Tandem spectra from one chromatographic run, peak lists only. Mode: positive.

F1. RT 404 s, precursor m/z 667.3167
149.0529 2
163.0134 3
325.0823 65
326.0833 9
336.9770 5
351.1221 2
351.1728 2
355.1569 3
365.0054 100
366.0068 24
367.0116 3
367.0711 3
369.0934 2
447.2511 2
663.2269 25
664.2314 44
665.2389 10

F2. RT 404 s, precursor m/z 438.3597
113.0904 5
127.1001 7
133.0370 39
154.9763 4
177.0462 13
183.1477 4
195.0522 5
214.9904 4
221.0547 8
239.0617 92
240.0654 7
241.0646 5
315.1762 8
415.1043 4
421.2009 100
422.2041 21
423.2063 6
424.2056 4

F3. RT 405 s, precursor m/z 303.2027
85.0008 8
88.9904 14
111.0758 13
116.9746 7
127.0275 8
145.0327 100
146.0339 30
147.0368 8
149.0188 10
174.0204 7
201.0732 12
203.0816 8
219.0827 11
227.0042 7
247.1542 9
283.1728 7
284.1610 7
301.1827 15

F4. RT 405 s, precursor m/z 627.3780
104.9964 6
133.0369 7
161.0074 6
194.0433 6
232.9881 7
277.1143 6
297.0813 6
305.1153 6
309.0570 6
320.9938 6
325.0822 100
326.0869 18
336.9803 9
357.3043 6
410.1920 6
411.0621 6
411.2168 11
429.2091 8

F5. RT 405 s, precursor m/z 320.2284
107.0534 7
109.0618 7
123.0744 9
138.0942 7
145.0332 100
146.0345 20
162.9757 8
180.9210 7
201.0750 41
202.0781 10
219.0776 11
226.1425 10
235.0802 7
247.0590 7
300.1516 21
301.1523 10
303.1039 20
318.0915 11

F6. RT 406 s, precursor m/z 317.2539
95.0832 11
105.0323 11
109.0997 49
111.1158 23
123.1151 14
125.1308 21
137.1296 22
145.0827 33
149.0573 73
157.1201 11
177.0891 14
207.2079 34
208.2112 17
225.2190 26
226.2239 16
281.2506 10
299.2557 100
300.2572 13

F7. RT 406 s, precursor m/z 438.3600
127.1466 3
133.0844 16
155.0946 2
177.1091 7
183.2065 5
200.1274 2
221.1361 4
239.1470 100
240.1484 12
241.1542 3
271.2593 6
283.1664 2
315.2882 4
340.2057 3
421.3507 63
422.3537 22
423.3503 3

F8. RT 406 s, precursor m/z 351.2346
121.0987 12
128.1492 6
131.0007 6
133.0833 14
151.0943 100
152.1013 16
203.1736 6
224.0452 5
230.1299 6
255.0175 5
271.2570 7
280.2233 5
293.1728 7
311.2505 5
315.1312 5
333.3003 16
348.7389 8
349.2386 15

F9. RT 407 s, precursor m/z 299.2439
87.0447 45
95.0866 75
109.0976 93
119.0843 45
123.1147 73
125.1318 68
133.1025 50
147.1120 80
151.1096 75
156.0925 52
177.0887 98
178.0934 48
221.2329 52
237.2262 52
246.2243 68
257.2491 84
263.2355 100
296.6896 46

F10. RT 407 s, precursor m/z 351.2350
113.1305 7
127.1452 6
133.0843 16
149.0209 4
151.0952 100
152.0956 6
173.1026 4
199.1471 5
204.1362 4
230.1303 5
283.0261 4
299.2603 4
307.1324 4
331.2968 9
333.2975 20
349.2413 6
349.2677 7
349.6783 6

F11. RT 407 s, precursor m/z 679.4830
337.1024 8
348.2400 4
348.7443 3
351.2490 100
352.2522 18
353.2536 2
365.1331 16
366.1346 4

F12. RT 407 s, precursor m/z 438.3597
113.1316 3
127.1457 3
128.1515 3
133.0838 26
134.0867 3
151.0956 2
177.1119 6
183.2109 6
195.1234 7
221.1364 3
227.2336 4
239.1473 97
240.1499 13
271.2638 4
315.2885 3
421.3508 100
422.3540 20
423.3499 6

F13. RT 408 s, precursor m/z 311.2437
104.9971 25
107.0840 39
111.0772 43
121.1005 28
123.1157 24
128.1110 23
135.1149 23
137.1287 27
149.0538 28
169.1211 32
193.1911 25
211.1283 25
212.1551 23
219.2081 37
237.2228 43
239.2302 33
269.0938 23
309.1302 100

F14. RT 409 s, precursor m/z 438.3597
133.0843 17
151.0945 3
177.1106 12
183.2087 5
195.1187 3
221.1378 3
239.1473 71
240.1510 11
271.2605 4
315.2920 3
421.3507 100
422.3521 22
423.3599 5

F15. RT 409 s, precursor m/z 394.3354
133.0852 15
151.0948 7
177.1103 7
183.2066 2
195.1211 100
196.1232 15
271.2614 3
272.2621 2
377.3234 67
378.3272 19
379.3266 4

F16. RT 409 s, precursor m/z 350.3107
111.1136 3
127.1457 6
133.0858 9
134.0860 3
141.1654 3
149.0595 3
151.0948 100
152.0985 12
153.0964 6
163.1503 3
183.2112 5
219.1823 3
278.0938 3
308.1293 3
311.2607 3
315.2827 3
333.2972 27
334.2986 11

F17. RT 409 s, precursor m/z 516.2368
105.0322 19
106.0353 2
123.0407 4
177.0892 100
178.0931 11
377.1934 18
378.1971 5

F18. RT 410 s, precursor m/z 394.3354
127.1454 4
133.0841 21
151.0940 8
177.1087 9
183.2134 5
195.1209 100
196.1219 15
197.1248 3
271.2613 2
314.1083 2
377.3240 80
377.3955 2
378.3241 21
379.3361 4
392.3109 9

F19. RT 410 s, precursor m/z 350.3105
100.1228 3
113.1303 2
114.1371 2
121.0133 2
127.1524 2
131.0712 3
133.0835 15
151.0949 100
152.0980 7
183.2067 4
196.1255 3
210.1297 3
264.1946 3
295.0582 3
310.6857 4
333.2996 28
334.3067 3
335.3093 3

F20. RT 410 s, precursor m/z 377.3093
105.0348 9
127.1416 7
133.0840 42
134.0883 7
135.1170 8
139.1493 7
149.0625 7
151.0947 7
152.9981 7
177.1092 30
183.2071 10
194.9634 7
195.1211 100
196.1236 12
249.0050 7
271.2568 12
313.1366 7
375.2979 9

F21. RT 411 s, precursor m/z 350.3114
89.0613 5
125.1288 5
127.1495 7
133.0836 17
134.0906 4
148.1725 5
151.0518 6
151.0944 100
152.0977 8
183.2104 5
183.9959 6
197.1209 5
238.0813 6
278.1138 5
315.2794 5
333.2953 40
334.3048 7
340.1850 4

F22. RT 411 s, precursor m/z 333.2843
97.9701 6
100.1169 7
105.0324 42
129.0216 8
133.0869 8
149.0581 100
150.0615 14
151.0950 22
181.1083 6
184.2090 7
201.0425 7
215.0635 6
241.1249 6
274.1922 6
276.9149 6
292.1286 7
297.2651 7
324.2095 6

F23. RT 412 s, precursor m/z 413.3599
105.0710 16
117.0678 14
119.0842 25
144.1013 14
151.0973 18
159.1144 19
177.0987 15
186.1381 15
187.1594 17
230.1542 26
259.2321 15
273.2197 19
289.2870 19
347.1149 19
395.3613 100
396.3678 49
411.2267 17
411.3565 17

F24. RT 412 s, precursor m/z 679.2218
105.0328 3
215.1395 3
223.0910 3
262.1243 3
337.1039 40
338.1040 14
339.1116 3
339.2508 4
351.2440 5
361.2247 4
365.1334 100
366.1388 23
367.1425 3
393.9485 3
607.3826 3
625.4980 3
676.4487 4
677.4247 7

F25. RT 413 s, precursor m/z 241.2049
97.0636 12
107.0834 14
109.1000 17
111.0780 19
111.1154 14
121.0994 21
123.1156 15
125.0948 18
125.1303 10
135.1150 41
139.1105 27
149.1309 34
153.1257 16
163.1445 15
167.1416 16
205.1932 100
206.1973 14
223.2029 48

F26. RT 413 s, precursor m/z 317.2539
95.0856 25
105.0316 12
109.0996 15
110.1023 6
137.1316 15
145.0791 5
149.0576 31
177.0891 16
178.0953 6
201.1496 6
207.2082 13
208.2106 8
225.2198 37
226.2214 9
243.2322 16
299.2567 100
300.2571 11
301.2572 12

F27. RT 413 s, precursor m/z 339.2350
214.0272 3
217.0343 3
289.1732 2
324.3542 2
337.1035 100

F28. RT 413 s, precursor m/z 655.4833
231.1929 2
337.1024 16
338.1041 4
339.2489 100
340.2523 19
341.2560 4
365.1303 2
641.4871 2

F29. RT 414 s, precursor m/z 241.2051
95.0839 11
109.1001 22
111.0818 17
121.0997 43
123.1150 16
125.0946 23
125.1339 11
135.1155 43
139.1103 32
149.1312 52
153.1247 33
163.0717 14
163.1453 16
167.1407 21
181.1557 11
205.1932 100
206.1977 17
223.2024 45

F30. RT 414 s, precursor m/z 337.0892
110.9776 62
123.0802 57
125.1289 54
126.9771 68
141.1122 73
153.0978 51
154.0056 57
156.0007 51
157.1550 51
175.9919 51
177.0061 51
203.1822 57
217.0320 78
226.2213 100
295.2199 89
299.2546 86
335.1823 70
335.2596 97

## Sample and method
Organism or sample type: Homo sapiens
Acquired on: maXis
Material: skin swab
Data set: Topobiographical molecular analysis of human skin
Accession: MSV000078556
